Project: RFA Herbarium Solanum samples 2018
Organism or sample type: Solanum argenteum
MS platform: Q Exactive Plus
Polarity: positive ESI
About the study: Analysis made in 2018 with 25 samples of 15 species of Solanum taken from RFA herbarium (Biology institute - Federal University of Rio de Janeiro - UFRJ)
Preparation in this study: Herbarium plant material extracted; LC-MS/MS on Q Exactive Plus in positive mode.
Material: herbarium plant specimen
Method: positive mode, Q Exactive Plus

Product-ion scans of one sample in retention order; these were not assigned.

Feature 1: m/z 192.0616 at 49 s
{"mz": [100.0246, 105.9631, 106.9665, 107.9600, 110.0087, 128.0191, 146.0296, 149.9526, 150.9563, 151.0349, 151.9493, 167.9632, 168.9665, 169.9599],
 "intensity": [4, 12, 6, 7, 7, 100, 27, 4, 4, 7, 2, 4, 4, 3]}

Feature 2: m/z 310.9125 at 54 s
{"mz": [51.0571, 62.0610, 74.0572, 96.9221, 96.9960, 112.8956, 114.8932, 116.8910, 185.9197, 236.1488, 237.0335, 252.8934, 252.9150, 253.0078],
 "intensity": [5, 5, 6, 41, 6, 14, 35, 26, 5, 100, 13, 8, 33, 65]}

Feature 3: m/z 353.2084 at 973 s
{"mz": [93.0373, 308.2936, 330.3261, 353.2082],
 "intensity": [6, 10, 4, 100]}

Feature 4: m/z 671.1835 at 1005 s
{"mz": [438.8004, 548.1165, 593.1526, 653.1714, 671.1789],
 "intensity": [6, 8, 88, 100, 48]}

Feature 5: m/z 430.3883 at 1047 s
{"mz": [164.0829, 165.0907, 205.1216, 311.2938, 430.3859],
 "intensity": [6, 12, 2, 77, 100]}

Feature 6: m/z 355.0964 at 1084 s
{"mz": [57.0705, 100.0759, 156.1381, 355.0961],
 "intensity": [53, 10, 100, 39]}

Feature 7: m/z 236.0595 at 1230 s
{"mz": [57.0705, 59.9908, 116.0529, 172.1152, 236.0592],
 "intensity": [22, 10, 71, 100, 31]}
